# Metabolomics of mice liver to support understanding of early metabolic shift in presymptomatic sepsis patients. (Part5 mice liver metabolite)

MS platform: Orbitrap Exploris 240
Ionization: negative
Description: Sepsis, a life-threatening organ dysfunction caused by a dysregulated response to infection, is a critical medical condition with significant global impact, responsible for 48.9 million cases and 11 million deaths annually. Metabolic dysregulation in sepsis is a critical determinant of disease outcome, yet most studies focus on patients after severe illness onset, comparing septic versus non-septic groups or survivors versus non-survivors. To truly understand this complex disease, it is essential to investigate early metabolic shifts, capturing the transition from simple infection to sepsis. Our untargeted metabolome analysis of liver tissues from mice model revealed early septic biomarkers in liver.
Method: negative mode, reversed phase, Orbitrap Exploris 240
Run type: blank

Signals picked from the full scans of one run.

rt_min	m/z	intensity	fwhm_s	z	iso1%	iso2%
11.96	611.717	3.0e4	7	-	-	-
11.96	526.182	2.6e4	3	-	-	-
11.98	579.811	3.7e4	20	-	-	-
11.98	238.859	3.0e4	12	-	-	-
11.98	154.974	3.0e4	13	-	-	-
11.98	519.778	2.9e4	5	-	-	-
11.98	624.804	2.8e4	7	-	-	-
11.99	365.884	4.7e4	52	-	-	-
11.99	119.033	3.6e4	8	-	-	-
11.99	367.877	3.5e4	4	-	-	-
11.99	287.939	3.3e4	10	-	-	-
11.99	166.994	3.1e4	16	-	-	-
11.99	214.880	3.0e4	14	-	-	-
11.99	348.839	2.9e4	3	-	-	-
11.99	174.952	2.8e4	19	-	-	-
11.99	215.862	2.7e4	7	-	-	-
12.00	100.953	3.4e4	24	-	-	-
12.00	147.942	3.2e4	10	-	-	-
12.00	328.891	3.1e4	14	-	-	-
12.00	320.834	2.8e4	5	-	-	-
12.00	644.849	2.5e4	7	-	-	-
12.01	178.904	3.1e4	8	-	-	-
12.01	860.678	3.0e4	9	-	-	-
12.01	477.778	2.9e4	4	-	-	-
12.02	102.934	8.2e4	9	-	-	-
12.02	337.876	3.1e4	14	-	-	-
12.03	327.831	4.9e4	30	-	-	-
12.03	356.130	4.5e4	4	-	-	-
12.03	350.858	4.5e4	3	-	-	-
12.03	327.906	3.4e4	4	-	-	-
12.03	672.781	3.4e4	3	-	-	-
12.03	199.887	3.1e4	18	-	-	-
12.03	455.786	3.0e4	6	-	-	-
12.04	778.710	3.6e4	18	-	-	-
12.04	756.740	3.0e4	9	-	-	-
12.04	748.725	2.9e4	7	-	-	-
12.04	146.943	2.7e4	5	-	-	-
12.04	378.845	2.4e4	7	-	-	-
12.04	319.890	2.4e4	5	-	-	-
12.05	349.903	4.7e4	43	-	-	-
12.05	306.908	3.6e4	13	-	-	-
12.05	517.779	3.0e4	9	-	-	-
12.05	156.913	2.3e4	5	-	-	-
12.06	518.831	4.0e4	18	-	-	-
12.06	679.704	3.4e4	7	-	-	-
12.06	159.887	3.2e4	7	-	-	-
12.06	117.000	3.2e4	12	-	-	-
12.07	557.813	3.5e4	9	-	-	-
12.07	385.163	2.7e4	5	-	-	-
12.07	454.135	2.7e4	17	-	-	-
12.08	102.934	8.1e4	5	-	-	-
12.08	535.807	3.8e4	10	-	-	-
12.08	557.871	3.7e4	46	-	-	-
12.08	155.897	3.6e4	9	-	-	-
12.08	202.929	3.3e4	16	-	-	-
12.08	541.824	3.2e4	14	-	-	-
12.08	135.895	2.9e4	8	-	-	-
12.08	305.910	2.8e4	7	-	-	-
12.08	493.819	2.7e4	4	-	-	-
12.10	231.871	3.4e4	32	-	-	-
12.10	474.781	3.0e4	5	-	-	-
12.10	481.793	3.0e4	7	-	-	-
12.11	462.878	5.6e4	8	-	-	-
12.11	527.808	4.3e4	6	-	-	-
12.11	256.867	4.2e4	60	-	-	-
12.11	261.881	3.2e4	16	-	-	-
12.11	482.811	2.8e4	5	-	-	-
12.11	321.872	2.5e4	5	-	-	-
12.12	204.018	4.8e4	191	-	-	-
12.12	349.866	4.8e4	11	-	-	-
12.12	624.707	3.7e4	32	-	-	-
12.12	611.718	3.6e4	6	-	-	-
12.12	230.905	3.1e4	7	-	-	-
12.13	320.834	3.5e4	5	-	-	-
12.13	238.858	3.1e4	15	-	-	-
12.13	591.761	2.5e4	3	-	-	-
12.14	128.871	3.2e4	22	-	-	-
12.14	290.890	3.0e4	4	-	-	-
12.14	284.878	3.0e4	11	-	-	-
12.15	260.917	5.1e4	37	-	-	-
12.15	102.942	3.7e4	21	-	-	-
12.15	330.899	3.1e4	9	-	-	-
12.15	102.957	2.9e4	3	-	-	-
12.16	596.010	4.4e4	4	-	-	-
12.16	407.879	3.6e4	14	-	-	-
12.16	187.098	3.5e4	4	-	-	-
12.16	594.837	2.7e4	16	-	-	-
12.17	606.039	7.2e4	6	-	-	-
12.17	218.952	5.0e4	18	-	-	-
12.17	793.691	4.1e4	32	-	-	-
12.17	327.906	3.1e4	3	-	-	-
12.17	190.924	2.8e4	5	-	-	-
12.18	102.933	7.1e4	16	-	-	-
12.18	174.952	4.1e4	33	-	-	-
12.18	452.923	3.2e4	9	-	-	-
12.18	143.914	2.9e4	4	-	-	-
12.19	121.905	9.5e4	5	-	-	-
12.19	174.926	7.6e4	9	-	-	-
12.19	127.942	7.4e4	16	-	-	-
12.19	142.929	5.1e4	3	-	-	-
12.19	86.947	4.9e4	18	-	-	-
12.19	235.827	4.9e4	13	-	-	-
12.19	209.919	4.3e4	6	-	-	-
12.19	131.944	4.1e4	40	-	-	-
12.19	426.829	4.1e4	21	-	-	-
12.19	385.163	3.9e4	5	-	-	-
12.19	218.868	3.8e4	13	-	-	-
12.19	204.974	3.6e4	24	-	-	-
12.19	244.884	3.5e4	12	-	-	-
12.19	582.881	3.1e4	9	-	-	-
12.19	220.945	2.9e4	4	-	-	-
12.21	598.854	3.6e4	24	-	-	-
12.22	159.887	3.1e4	10	-	-	-
12.23	432.182	4.4e4	5	-	-	-
12.23	617.768	3.2e4	7	-	-	-
12.24	302.874	5.3e4	92	-	-	-
12.24	149.004	4.7e4	5	-	-	-
12.24	355.849	3.7e4	4	-	-	-
12.24	744.785	3.1e4	9	-	-	-
12.24	129.933	3.1e4	11	-	-	-
12.24	498.850	3.0e4	5	-	-	-
12.24	191.937	2.9e4	9	-	-	-
12.24	209.929	2.9e4	6	-	-	-
12.24	132.959	2.6e4	6	-	-	-
12.24	474.781	2.5e4	9	-	-	-
12.25	346.864	4.3e4	92	-	-	-
12.25	130.984	4.0e4	45	-	-	-
12.25	154.974	3.5e4	7	-	-	-
12.26	372.901	4.3e4	31	-	-	-
12.26	182.902	4.1e4	83	-	-	-
12.26	464.803	3.6e4	17	-	-	-
12.26	394.817	3.5e4	9	-	-	-
12.26	404.954	3.2e4	10	-	-	-
12.26	539.825	3.1e4	5	-	-	-
12.26	602.765	3.1e4	5	-	-	-
12.26	276.896	3.0e4	15	-	-	-
12.26	306.908	2.8e4	7	-	-	-
12.26	641.776	2.8e4	3	-	-	-
12.26	388.889	2.7e4	7	-	-	-
12.27	324.835	5.3e4	19	-	-	-
12.27	576.863	4.4e4	180	-	-	-
12.27	624.754	4.1e4	86	-	-	-
12.27	556.720	3.3e4	5	-	-	-
12.27	318.891	2.8e4	5	-	-	-
12.27	178.904	2.8e4	7	-	-	-
12.27	644.850	2.7e4	4	-	-	-
12.28	402.867	4.7e4	37	-	-	-
12.28	172.894	4.0e4	26	-	-	-
12.28	193.839	3.1e4	7	-	-	-
12.28	146.943	2.5e4	6	-	-	-
12.28	466.796	2.4e4	6	-	-	-
12.29	367.877	4.0e4	21	-	-	-
12.29	488.808	2.4e4	3	-	-	-
12.30	450.842	3.3e4	16	-	-	-
12.30	308.864	2.6e4	6	-	-	-
12.30	318.873	2.4e4	4	-	-	-
12.31	538.801	3.6e4	18	-	-	-
12.31	327.906	3.0e4	6	-	-	-
12.33	339.807	5.4e4	117	-	-	-
12.33	722.793	3.0e4	5	-	-	-
12.33	84.991	2.9e4	10	-	-	-
12.34	561.865	7.3e4	24	-	-	-
12.34	142.929	7.0e4	9	-	-	-
12.34	131.935	5.6e4	4	-	-	-
12.34	437.814	5.5e4	30	-	-	-
12.34	357.922	4.8e4	163	-	-	-
12.34	114.949	4.8e4	21	-	-	-
12.34	244.884	4.5e4	39	-	-	-
12.34	160.893	4.2e4	72	-	-	-
12.34	290.890	3.9e4	10	-	-	-
12.34	342.825	3.7e4	18	-	-	-
12.34	790.695	3.4e4	12	-	-	-
12.34	203.074	3.4e4	9	-	-	-
12.34	615.713	3.4e4	6	-	-	-
12.34	156.895	3.3e4	17	-	-	-
12.34	520.777	3.3e4	4	-	-	-
12.34	403.849	3.2e4	7	-	-	-
12.34	166.920	2.8e4	7	-	-	-
12.34	328.891	2.7e4	5	-	-	-
12.34	138.899	2.4e4	3	-	-	-
12.35	288.936	5.2e4	69	-	-	-
12.35	690.750	3.6e4	9	-	-	-
12.35	426.829	3.0e4	6	-	-	-
12.35	319.890	2.7e4	9	-	-	-
12.35	526.182	2.2e4	7	-	-	-
12.35	446.833	2.2e4	5	-	-	-
12.36	165.844	4.8e4	95	-	-	-
12.36	171.947	4.2e4	16	-	-	-
12.36	426.103	3.6e4	18	-	-	-
12.36	131.944	2.6e4	4	-	-	-
12.36	290.937	2.6e4	4	-	-	-
12.36	227.887	2.3e4	6	-	-	-
12.37	544.819	4.1e4	17	-	-	-
12.37	157.863	4.1e4	107	-	-	-
12.37	228.897	3.7e4	53	-	-	-
12.37	181.908	3.1e4	9	-	-	-
12.37	256.921	2.9e4	22	-	-	-
12.38	218.868	3.6e4	8	-	-	-
12.38	579.811	3.5e4	11	-	-	-
12.39	102.933	7.4e4	13	-	-	-
